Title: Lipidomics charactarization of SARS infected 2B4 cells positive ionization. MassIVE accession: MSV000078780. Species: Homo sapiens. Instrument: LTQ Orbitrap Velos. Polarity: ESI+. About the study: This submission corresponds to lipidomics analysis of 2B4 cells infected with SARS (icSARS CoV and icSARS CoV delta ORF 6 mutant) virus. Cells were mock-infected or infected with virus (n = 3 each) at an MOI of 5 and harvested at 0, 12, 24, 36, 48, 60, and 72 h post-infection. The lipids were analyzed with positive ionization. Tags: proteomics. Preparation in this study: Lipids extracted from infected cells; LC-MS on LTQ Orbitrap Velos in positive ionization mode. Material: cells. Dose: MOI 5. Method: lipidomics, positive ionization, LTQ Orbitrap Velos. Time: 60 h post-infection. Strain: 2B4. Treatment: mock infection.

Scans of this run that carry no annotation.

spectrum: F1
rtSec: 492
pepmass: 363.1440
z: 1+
mass_to_charge: [149.040, 247.052, 249.119, 251.057, 265.179, 269.144, 273.100, 275.109, 281.106, 293.096, 303.214, 307.056, 317.145, 326.976, 328.971, 331.121, 333.259, 335.137, 345.079, 346.101, 354.334, 363.139]
RelativeIntensity: [66, 274, 55, 59, 66, 42, 37, 43, 63, 122, 42, 957, 133, 401, 67, 56, 74, 80, 1000, 161, 55, 110]

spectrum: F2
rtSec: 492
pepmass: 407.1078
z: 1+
mass_to_charge: [198.963, 242.953, 281.041, 325.030, 407.108]
RelativeIntensity: [268, 604, 66, 1000, 650]

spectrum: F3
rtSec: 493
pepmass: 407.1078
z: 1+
mass_to_charge: [242.995, 273.135, 293.066, 309.179, 313.030, 325.018, 326.002, 333.206, 337.227, 345.222, 347.173, 351.139, 361.173, 363.196, 371.165, 375.131, 379.214, 389.184, 390.137, 398.371]
RelativeIntensity: [37, 60, 37, 27, 21, 1000, 38, 22, 30, 29, 60, 27, 58, 47, 83, 48, 25, 478, 72, 64]

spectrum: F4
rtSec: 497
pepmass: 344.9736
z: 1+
mass_to_charge: [213.158, 231.107, 239.086, 241.076, 242.150, 271.200, 285.146, 288.225, 289.196, 299.221, 301.230, 309.194, 310.220, 313.107, 315.007, 316.146, 317.227, 326.123, 327.145, 328.118, 328.951]
RelativeIntensity: [27, 24, 22, 61, 31, 20, 79, 57, 36, 41, 46, 95, 58, 73, 63, 33, 71, 137, 1000, 237, 167]

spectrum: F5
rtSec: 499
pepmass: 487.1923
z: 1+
mass_to_charge: [119.026, 229.076, 243.012, 251.119, 303.193, 351.046, 367.153, 371.293, 373.169, 414.192, 415.239, 417.255, 427.227, 431.200, 441.310, 443.241, 451.278, 452.138, 457.225, 469.134, 470.246, 478.512]
RelativeIntensity: [1000, 29, 35, 65, 49, 40, 46, 45, 28, 30, 38, 38, 57, 58, 50, 79, 42, 28, 77, 568, 177, 96]

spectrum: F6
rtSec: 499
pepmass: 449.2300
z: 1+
mass_to_charge: [119.085, 147.116, 260.990, 337.021, 393.083]
RelativeIntensity: [25, 20, 125, 747, 1000]

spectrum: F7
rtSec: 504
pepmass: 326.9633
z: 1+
mass_to_charge: [133.066, 174.897, 213.106, 221.170, 233.132, 250.981, 253.164, 255.199, 256.175, 257.111, 267.312, 271.069, 281.149, 283.178, 285.135, 291.223, 295.195, 297.025, 299.178, 308.141, 309.131, 310.112]
RelativeIntensity: [58, 33, 31, 37, 96, 509, 54, 29, 32, 86, 34, 912, 169, 39, 36, 62, 53, 75, 35, 103, 1000, 55]

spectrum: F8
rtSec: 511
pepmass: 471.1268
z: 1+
mass_to_charge: [119.098, 232.943, 244.283, 356.970, 371.196, 383.150, 399.201, 401.215, 411.267, 415.236, 425.204, 427.133, 429.182, 435.279, 439.271, 441.239, 443.311, 452.318, 453.197, 454.176, 462.037, 462.743]
RelativeIntensity: [119, 49, 55, 105, 190, 53, 45, 213, 146, 47, 174, 107, 53, 101, 66, 714, 164, 86, 1000, 339, 119, 138]

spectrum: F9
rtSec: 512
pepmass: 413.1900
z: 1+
mass_to_charge: [111.132, 119.078, 129.004, 133.088, 157.035, 175.127, 223.097, 237.164, 239.123, 243.229, 245.102, 251.105, 267.146, 277.184, 279.081, 367.241, 369.124, 377.238, 383.167, 395.227, 396.184, 404.025]
RelativeIntensity: [76, 181, 158, 292, 58, 56, 216, 94, 449, 55, 59, 295, 104, 59, 348, 68, 55, 65, 144, 1000, 148, 76]

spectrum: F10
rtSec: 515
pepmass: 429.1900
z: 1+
mass_to_charge: [119.036, 133.004, 265.086, 279.104, 309.084, 318.880, 340.988, 411.196]
RelativeIntensity: [1000, 22, 20, 35, 24, 68, 118, 121]

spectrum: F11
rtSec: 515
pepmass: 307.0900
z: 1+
mass_to_charge: [107.048, 120.043, 121.027, 213.053, 237.108, 251.045, 307.094]
RelativeIntensity: [11, 26, 552, 277, 14, 29, 1000]

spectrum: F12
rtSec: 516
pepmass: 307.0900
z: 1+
mass_to_charge: [107.107, 121.059, 157.053, 207.089, 209.125, 213.084, 219.189, 223.116, 225.211, 233.174, 237.104, 247.066, 249.008, 251.102, 261.157, 263.254, 265.118, 265.985, 271.122, 279.167, 289.113, 290.302]
RelativeIntensity: [77, 195, 47, 112, 47, 179, 50, 74, 92, 198, 338, 80, 50, 594, 140, 195, 89, 66, 71, 204, 1000, 68]

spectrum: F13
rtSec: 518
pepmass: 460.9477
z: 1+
mass_to_charge: [238.051, 341.238, 355.100, 367.025, 391.239, 400.274, 401.183, 403.247, 404.353, 405.247, 413.227, 414.317, 415.195, 416.288, 417.242, 425.215, 431.116, 433.146, 442.201, 443.195, 444.095, 452.488]
RelativeIntensity: [50, 44, 89, 302, 33, 36, 120, 45, 33, 56, 128, 37, 84, 54, 46, 118, 254, 33, 138, 1000, 313, 76]

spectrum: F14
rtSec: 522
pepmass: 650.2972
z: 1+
mass_to_charge: [183.998, 410.988, 412.140, 439.129, 465.363, 569.359, 587.236, 597.133, 605.305, 606.268, 607.118, 614.049, 615.224, 619.838, 622.256, 623.330, 631.705, 632.369, 633.339, 634.224, 641.225, 642.299]
RelativeIntensity: [96, 111, 126, 166, 232, 178, 192, 109, 167, 321, 211, 96, 963, 124, 95, 160, 122, 1000, 856, 246, 199, 160]

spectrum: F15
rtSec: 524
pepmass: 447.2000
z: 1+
mass_to_charge: [117.036, 119.028, 121.016, 126.994, 133.004, 135.002, 149.104, 151.012, 165.002, 247.101, 251.101, 253.095, 277.100, 279.097, 283.110, 295.101, 309.080, 327.094, 413.203, 429.149, 430.176, 431.111]
RelativeIntensity: [52, 1000, 60, 43, 151, 45, 40, 431, 35, 32, 72, 75, 49, 219, 38, 110, 88, 214, 129, 163, 118, 101]

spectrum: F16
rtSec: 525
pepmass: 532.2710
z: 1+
mass_to_charge: [303.190, 397.260, 411.111, 413.137, 415.319, 441.130, 453.230, 459.144, 471.330, 488.297, 496.351, 497.226, 502.293, 504.092, 505.089, 514.364, 515.234, 516.123, 523.441]
RelativeIntensity: [33, 24, 24, 76, 30, 265, 75, 138, 42, 22, 21, 968, 30, 59, 20, 207, 1000, 42, 72]

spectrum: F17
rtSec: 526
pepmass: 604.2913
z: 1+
mass_to_charge: [265.203, 375.153, 467.187, 469.248, 485.178, 487.207, 497.266, 513.168, 525.263, 531.239, 543.253, 569.221, 569.901, 586.219, 587.259]
RelativeIntensity: [28, 28, 37, 93, 78, 53, 27, 487, 56, 112, 101, 1000, 29, 82, 583]

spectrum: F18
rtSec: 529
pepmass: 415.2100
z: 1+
mass_to_charge: [91.030, 119.045, 126.975, 132.983, 229.084, 247.064, 259.127, 277.076, 279.076, 295.076, 327.045, 397.185, 398.149]
RelativeIntensity: [31, 1000, 71, 64, 23, 32, 24, 74, 47, 283, 24, 228, 94]

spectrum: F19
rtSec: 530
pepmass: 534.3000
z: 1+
mass_to_charge: [428.869, 447.220, 458.276, 460.110, 462.129, 474.214, 478.274, 481.241, 488.285, 489.455, 490.250, 492.733, 498.348, 499.246, 504.245, 515.511, 516.260, 517.190, 518.258, 522.706, 525.227, 526.006]
RelativeIntensity: [49, 73, 43, 46, 37, 62, 43, 51, 98, 100, 52, 68, 78, 557, 70, 69, 526, 1000, 59, 92, 151, 116]

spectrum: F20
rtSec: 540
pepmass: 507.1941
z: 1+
mass_to_charge: [427.181, 445.266, 447.130, 448.155, 451.266, 461.304, 471.378, 472.213, 477.204, 488.325, 489.244, 490.181, 490.835, 498.573]
RelativeIntensity: [538, 21, 23, 20, 42, 36, 33, 100, 40, 32, 184, 1000, 36, 33]

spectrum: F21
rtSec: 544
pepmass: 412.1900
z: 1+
mass_to_charge: [133.003, 209.061, 227.029, 394.337, 395.130]
RelativeIntensity: [30, 194, 757, 93, 1000]

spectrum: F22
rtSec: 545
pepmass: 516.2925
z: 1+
mass_to_charge: [382.216, 423.184, 429.201, 453.250, 456.257, 459.329, 460.240, 463.143, 470.172, 472.356, 473.195, 476.096, 480.253, 481.182, 484.091, 484.940, 486.198, 488.274, 498.271, 499.218, 504.056, 507.652]
RelativeIntensity: [95, 86, 193, 93, 155, 86, 499, 80, 100, 111, 118, 68, 93, 496, 81, 88, 165, 123, 881, 1000, 71, 337]

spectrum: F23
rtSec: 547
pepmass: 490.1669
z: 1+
mass_to_charge: [119.030, 132.999, 149.037, 246.120, 279.033, 281.087, 295.107, 299.131, 340.143, 396.110, 413.027, 427.208, 430.225, 431.196, 444.174, 446.225, 455.204, 460.314, 471.247, 472.203, 473.192, 481.111]
RelativeIntensity: [450, 192, 71, 70, 104, 69, 89, 80, 152, 183, 93, 162, 81, 184, 349, 69, 185, 79, 77, 1000, 448, 121]

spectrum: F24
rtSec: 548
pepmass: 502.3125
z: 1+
mass_to_charge: [173.067, 361.287, 397.185, 409.164, 417.195, 418.199, 429.145, 431.151, 442.233, 446.251, 456.256, 457.143, 458.199, 459.242, 467.193, 471.482, 472.262, 484.209, 485.236, 486.256, 493.061, 493.783]
RelativeIntensity: [55, 336, 58, 137, 63, 65, 579, 56, 80, 74, 115, 87, 84, 123, 209, 76, 122, 996, 1000, 98, 123, 62]

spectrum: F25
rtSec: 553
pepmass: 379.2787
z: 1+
mass_to_charge: [227.080, 233.169, 265.114, 266.078, 286.018, 303.156, 309.127, 323.036, 333.163, 343.157, 349.198, 351.088, 361.130, 362.079]
RelativeIntensity: [20, 46, 1000, 29, 33, 155, 615, 36, 145, 26, 50, 24, 208, 70]

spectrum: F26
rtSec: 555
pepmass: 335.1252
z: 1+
mass_to_charge: [213.078, 241.054, 242.029, 265.145, 271.181, 275.233, 289.170, 299.101, 307.147, 317.150]
RelativeIntensity: [53, 1000, 21, 109, 31, 21, 47, 35, 33, 257]

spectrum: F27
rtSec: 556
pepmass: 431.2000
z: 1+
mass_to_charge: [119.047, 120.045, 126.993, 133.003, 135.039, 149.010, 267.103, 277.111, 279.112, 280.109, 281.143, 293.067, 295.072, 311.089, 319.017, 320.108, 320.896, 325.157, 343.146, 387.191, 412.196, 413.188]
RelativeIntensity: [1000, 82, 59, 99, 919, 44, 144, 47, 99, 128, 542, 58, 196, 219, 134, 96, 116, 111, 158, 53, 113, 464]

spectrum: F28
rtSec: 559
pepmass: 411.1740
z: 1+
mass_to_charge: [111.016, 133.012, 197.126, 202.108, 210.143, 211.040, 215.051, 237.053, 243.052, 261.151, 265.090, 267.167, 277.118, 293.117, 305.092, 317.076, 355.145, 365.197, 383.255, 393.205, 394.231, 411.174]
RelativeIntensity: [68, 567, 61, 107, 374, 117, 145, 484, 368, 124, 121, 67, 312, 523, 182, 1000, 706, 91, 71, 655, 211, 643]

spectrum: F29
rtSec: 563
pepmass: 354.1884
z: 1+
mass_to_charge: [103.079, 149.041, 175.110, 191.074, 209.161, 213.981, 265.144, 266.857, 271.961, 275.270, 280.159, 281.021, 292.194, 293.238, 294.074, 308.218, 310.182, 318.249, 319.204, 326.230, 336.158, 337.174]
RelativeIntensity: [98, 52, 82, 1000, 31, 38, 386, 155, 24, 26, 47, 44, 39, 38, 25, 63, 26, 76, 78, 32, 640, 383]

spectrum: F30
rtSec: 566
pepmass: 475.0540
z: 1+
mass_to_charge: [281.078, 339.200, 363.190, 381.018, 387.268, 412.233, 415.253, 416.226, 419.212, 429.246, 430.264, 431.222, 439.495, 440.203, 443.204, 445.295, 456.313, 457.285, 458.040, 459.244, 465.709, 466.557]
RelativeIntensity: [89, 36, 68, 104, 32, 45, 70, 37, 960, 88, 28, 35, 94, 87, 28, 51, 47, 410, 1000, 38, 60, 26]

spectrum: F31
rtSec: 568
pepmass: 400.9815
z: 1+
mass_to_charge: [119.095, 120.084, 201.200, 233.145, 265.157, 295.130, 301.090, 307.083, 319.011, 329.203, 331.225, 345.166, 355.261, 357.205, 365.196, 369.025, 371.204, 373.060, 382.249, 383.168, 384.149, 386.008]
RelativeIntensity: [103, 49, 48, 55, 55, 53, 119, 51, 189, 82, 53, 160, 113, 58, 339, 268, 105, 87, 196, 1000, 176, 221]

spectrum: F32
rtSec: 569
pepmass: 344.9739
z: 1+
mass_to_charge: [229.033, 239.153, 271.144, 275.026, 281.203, 282.198, 285.079, 289.192, 298.199, 299.096, 301.125, 303.203, 307.264, 308.207, 309.145, 313.189, 315.044, 317.207, 326.234, 327.170, 328.129, 329.050]
RelativeIntensity: [45, 24, 43, 50, 25, 30, 50, 49, 25, 200, 34, 30, 53, 24, 108, 52, 45, 37, 109, 1000, 109, 60]

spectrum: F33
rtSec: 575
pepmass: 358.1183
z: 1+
mass_to_charge: [111.043, 120.056, 129.054, 148.051, 149.058, 166.061, 191.104, 194.043, 233.150, 257.125, 269.125, 287.006, 288.004, 294.107, 312.118, 340.194, 358.123]
RelativeIntensity: [49, 402, 61, 1000, 56, 58, 25, 134, 22, 25, 255, 25, 31, 66, 148, 24, 63]

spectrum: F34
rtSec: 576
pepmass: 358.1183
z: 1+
mass_to_charge: [111.060, 128.959, 132.971, 147.067, 149.076, 193.944, 213.085, 246.994, 259.107, 269.064, 277.054, 294.065, 295.076, 312.063, 312.986, 322.149, 340.060, 341.099, 342.030]
RelativeIntensity: [28, 29, 49, 42, 74, 60, 36, 34, 21, 39, 153, 105, 578, 603, 25, 29, 1000, 117, 24]

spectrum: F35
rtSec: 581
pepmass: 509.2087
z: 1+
mass_to_charge: [270.239, 375.231, 381.152, 403.178, 409.256, 415.189, 424.175, 429.215, 435.145, 446.076, 453.134, 463.187, 465.229, 473.278, 474.154, 479.140, 481.227, 490.439, 491.261, 492.173, 499.786, 500.738]
RelativeIntensity: [43, 39, 138, 38, 42, 44, 259, 35, 51, 40, 431, 87, 97, 59, 167, 75, 115, 75, 833, 1000, 38, 53]

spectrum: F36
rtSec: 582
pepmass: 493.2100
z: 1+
mass_to_charge: [387.010, 399.114, 433.213, 437.189, 447.186, 449.219, 457.305, 458.169, 461.216, 463.355, 465.259, 475.212, 476.195, 477.032, 484.250, 484.923]
RelativeIntensity: [22, 45, 38, 47, 55, 38, 36, 255, 27, 39, 39, 396, 1000, 47, 56, 52]

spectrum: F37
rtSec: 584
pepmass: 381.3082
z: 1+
mass_to_charge: [245.223, 293.087, 307.183, 311.226, 321.242, 325.105, 328.249, 329.237, 335.171, 339.284, 345.142, 346.254, 347.232, 351.295, 353.205, 363.246, 364.253]
RelativeIntensity: [21, 45, 20, 64, 34, 42, 146, 81, 112, 24, 65, 650, 90, 22, 50, 1000, 854]

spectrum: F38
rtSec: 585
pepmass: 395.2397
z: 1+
mass_to_charge: [173.123, 201.041, 203.076, 211.198, 221.094, 235.256, 245.232, 277.111, 281.162, 289.147, 295.142, 321.202, 325.282, 335.223, 339.182, 349.169, 351.367, 359.204, 363.243, 367.238, 377.185, 378.241]
RelativeIntensity: [55, 52, 54, 61, 472, 47, 119, 246, 49, 60, 62, 120, 55, 57, 254, 152, 44, 60, 42, 62, 1000, 104]

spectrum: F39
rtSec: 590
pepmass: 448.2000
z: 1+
mass_to_charge: [235.091, 279.203, 297.115, 309.148, 372.301, 385.246, 387.342, 392.059, 393.120, 402.197, 404.267, 405.214, 412.348, 413.206, 420.229, 429.358, 430.266, 431.204, 432.135, 439.290, 439.941, 448.205]
RelativeIntensity: [65, 41, 55, 40, 89, 43, 42, 92, 85, 100, 59, 41, 97, 255, 79, 120, 824, 1000, 181, 128, 107, 107]

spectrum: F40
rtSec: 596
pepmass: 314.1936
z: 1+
mass_to_charge: [195.054, 226.184, 241.088, 252.191, 254.141, 258.233, 268.123, 270.229, 272.241, 278.271, 279.258, 282.112, 284.018, 286.236, 296.189, 297.133, 311.127]
RelativeIntensity: [187, 23, 109, 21, 23, 71, 58, 34, 26, 88, 61, 31, 25, 45, 1000, 331, 29]

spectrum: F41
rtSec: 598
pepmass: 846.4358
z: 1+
mass_to_charge: [258.257, 281.099, 415.174, 432.149, 506.342, 573.569, 577.006, 585.605, 586.527, 592.884, 661.697, 682.316, 736.497, 752.160, 783.391, 786.363, 787.666, 793.521, 811.565, 826.512, 828.534, 829.490]
RelativeIntensity: [73, 74, 1000, 832, 71, 64, 65, 96, 187, 84, 510, 97, 58, 58, 79, 85, 67, 71, 138, 82, 89, 92]

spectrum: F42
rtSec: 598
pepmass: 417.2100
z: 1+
mass_to_charge: [91.049, 119.045, 120.052, 121.036, 126.992, 127.998, 128.985, 133.001, 133.985, 249.073, 277.066, 278.078, 279.097, 280.112, 281.168, 295.070, 296.090, 297.082, 399.223]
RelativeIntensity: [30, 1000, 712, 206, 74, 43, 24, 52, 32, 22, 21, 48, 83, 27, 35, 50, 185, 281, 52]

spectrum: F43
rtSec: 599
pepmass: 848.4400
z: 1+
mass_to_charge: [416.252, 417.250, 432.257, 433.189, 649.674, 662.640, 663.546, 711.400, 743.250, 747.544, 761.516, 767.244, 785.410, 803.020, 804.593, 812.462, 813.446, 819.670, 820.439, 829.817, 830.631, 831.516]
RelativeIntensity: [238, 136, 133, 143, 409, 152, 719, 117, 165, 323, 154, 164, 455, 152, 177, 201, 505, 149, 119, 277, 1000, 714]

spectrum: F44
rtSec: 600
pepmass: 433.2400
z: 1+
mass_to_charge: [119.120, 135.125, 136.035, 137.045, 235.074, 236.130, 279.141, 298.096, 299.117, 319.023, 320.904, 322.873, 344.948, 363.195, 377.042, 380.172, 387.189, 391.234, 397.153, 405.237, 415.202, 416.192]
RelativeIntensity: [37, 85, 43, 45, 32, 66, 43, 71, 58, 41, 219, 188, 26, 48, 50, 32, 63, 41, 55, 26, 370, 1000]

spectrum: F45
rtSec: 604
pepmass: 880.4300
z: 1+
mass_to_charge: [450.262, 537.469, 592.468, 620.623, 622.443, 665.342, 694.912, 695.657, 711.357, 746.388, 764.407, 793.633, 824.479, 827.528, 834.409, 844.611, 845.435, 850.415, 854.478, 862.389, 863.502, 872.417]
RelativeIntensity: [333, 26, 29, 29, 34, 1000, 27, 95, 65, 25, 50, 80, 45, 26, 31, 38, 251, 40, 32, 342, 319, 34]

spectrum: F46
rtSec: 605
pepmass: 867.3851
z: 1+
mass_to_charge: [282.996, 437.198, 438.417, 453.176, 585.632, 607.571, 625.731, 682.414, 780.609, 807.679, 814.434, 821.381, 823.377, 832.478, 847.217, 849.390, 850.436]
RelativeIntensity: [31, 1000, 22, 357, 127, 111, 20, 36, 29, 49, 21, 29, 34, 57, 23, 192, 80]

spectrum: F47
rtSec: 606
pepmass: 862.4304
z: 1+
mass_to_charge: [583.965, 602.654, 615.428, 645.437, 651.652, 677.519, 695.484, 761.559, 764.778, 775.551, 776.678, 780.160, 799.324, 809.470, 819.377, 826.642, 827.375, 831.364, 832.281, 834.408, 844.380, 845.420]
RelativeIntensity: [102, 120, 119, 102, 119, 1000, 178, 106, 104, 118, 135, 138, 99, 151, 174, 154, 601, 95, 220, 109, 939, 685]

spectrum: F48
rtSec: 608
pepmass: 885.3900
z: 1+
mass_to_charge: [282.947, 453.161, 454.188, 455.156, 603.636, 605.424, 624.654, 625.539, 734.292, 849.596, 850.469, 867.363, 868.450]
RelativeIntensity: [215, 746, 1000, 719, 76, 21, 44, 463, 22, 20, 31, 81, 46]

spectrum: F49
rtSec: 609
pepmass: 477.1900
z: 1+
mass_to_charge: [119.024, 120.013, 133.012, 133.981, 180.036, 250.100, 251.083, 252.097, 267.149, 268.126, 279.077, 280.070, 297.079, 298.071, 357.058, 414.184, 430.162, 431.176, 441.278, 442.253, 459.229, 460.268]
RelativeIntensity: [742, 415, 54, 43, 46, 45, 91, 210, 150, 79, 157, 292, 65, 105, 108, 296, 49, 1000, 46, 45, 274, 197]

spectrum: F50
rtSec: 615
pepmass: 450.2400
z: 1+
mass_to_charge: [113.078, 237.142, 298.157, 299.187, 335.155, 339.090, 361.325, 379.282, 380.194, 383.185, 393.114, 394.106, 404.189, 414.277, 415.206, 422.292, 431.319, 432.252, 433.169, 441.425]
RelativeIntensity: [22, 30, 26, 30, 23, 21, 27, 21, 49, 84, 40, 131, 34, 26, 81, 22, 64, 285, 1000, 27]

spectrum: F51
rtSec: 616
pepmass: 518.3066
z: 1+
mass_to_charge: [184.085, 297.173, 431.238, 442.221, 443.257, 458.166, 461.361, 462.317, 465.236, 472.209, 474.281, 482.240, 483.286, 487.400, 488.313, 490.276, 499.582, 500.328, 501.190, 501.861, 509.182, 509.796]
RelativeIntensity: [39, 54, 33, 64, 41, 57, 35, 76, 85, 67, 54, 38, 561, 35, 51, 31, 102, 528, 1000, 38, 38, 56]

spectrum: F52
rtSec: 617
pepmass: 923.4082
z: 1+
mass_to_charge: [298.983, 302.986, 479.204, 493.112, 495.262, 567.435, 583.079, 649.537, 662.617, 663.626, 761.706, 773.375, 774.403, 775.392, 834.330, 863.654, 887.614, 888.418, 891.505, 905.492, 906.315, 914.629]
RelativeIntensity: [111, 80, 111, 164, 87, 69, 98, 86, 86, 682, 69, 88, 95, 93, 94, 208, 166, 93, 112, 1000, 151, 118]

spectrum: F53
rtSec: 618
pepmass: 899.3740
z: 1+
mass_to_charge: [283.020, 453.224, 469.185, 601.502, 617.592, 638.679, 639.488, 645.678, 714.607, 755.520, 785.315, 805.453, 837.007, 840.574, 853.428, 856.081, 864.341, 869.452, 871.367, 881.313, 882.417, 892.304]
RelativeIntensity: [85, 54, 115, 108, 105, 64, 546, 55, 145, 58, 75, 60, 62, 52, 77, 139, 110, 82, 55, 1000, 254, 65]

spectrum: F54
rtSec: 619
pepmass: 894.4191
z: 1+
mass_to_charge: [283.105, 453.291, 603.470, 610.325, 611.553, 612.530, 633.563, 634.499, 648.594, 652.456, 709.774, 732.161, 746.229, 759.412, 776.472, 831.372, 834.338, 838.357, 859.367, 864.716, 876.338, 877.445]
RelativeIntensity: [129, 154, 132, 117, 369, 550, 221, 283, 113, 277, 216, 122, 121, 113, 126, 229, 115, 122, 605, 162, 672, 1000]

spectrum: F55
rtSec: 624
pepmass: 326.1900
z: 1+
mass_to_charge: [207.055, 253.063, 255.097, 263.126, 265.143, 269.122, 270.062, 280.143, 281.130, 291.058, 307.115, 308.203, 309.104]
RelativeIntensity: [1000, 238, 24, 312, 25, 23, 30, 40, 61, 580, 28, 187, 476]

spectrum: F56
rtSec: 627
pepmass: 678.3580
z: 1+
mass_to_charge: [183.987, 493.261, 549.355, 585.435, 617.598, 618.505, 622.343, 625.245, 632.404, 635.318, 643.309, 648.096, 660.430, 661.411, 662.310]
RelativeIntensity: [188, 260, 23, 22, 26, 22, 28, 28, 23, 25, 89, 22, 239, 1000, 23]

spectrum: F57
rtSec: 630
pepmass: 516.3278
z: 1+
mass_to_charge: [137.923, 293.225, 375.281, 382.155, 415.205, 416.259, 442.422, 445.216, 456.225, 460.179, 470.157, 472.264, 479.363, 480.316, 481.252, 485.382, 486.301, 487.239, 497.596, 498.273, 499.241, 507.356]
RelativeIntensity: [84, 36, 150, 55, 90, 38, 29, 21, 29, 95, 104, 24, 24, 37, 223, 31, 157, 22, 50, 334, 1000, 30]

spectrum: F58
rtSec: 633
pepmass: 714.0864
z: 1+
mass_to_charge: [155.009, 233.024, 360.212, 371.280, 422.895, 446.080, 476.095, 614.557, 616.109, 629.206, 634.769, 697.062, 707.639]
RelativeIntensity: [88, 191, 41, 43, 43, 51, 64, 44, 82, 43, 43, 1000, 44]

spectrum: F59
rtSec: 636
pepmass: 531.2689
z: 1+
mass_to_charge: [119.034, 133.025, 151.099, 156.988, 187.105, 199.054, 205.121, 217.066, 235.099, 237.156, 243.060, 245.073, 247.089, 253.105, 261.080, 277.080, 279.077, 295.068, 307.083, 395.166, 397.187, 411.172]
RelativeIntensity: [346, 305, 31, 37, 28, 43, 25, 49, 729, 97, 316, 29, 60, 26, 117, 38, 173, 49, 747, 25, 574, 1000]

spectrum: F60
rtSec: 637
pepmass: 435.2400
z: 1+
mass_to_charge: [98.983, 121.879, 133.022, 171.100, 261.088, 307.185, 308.253, 315.786, 323.100, 355.730, 389.263, 399.183]
RelativeIntensity: [1000, 302, 309, 718, 330, 717, 324, 298, 515, 310, 734, 341]
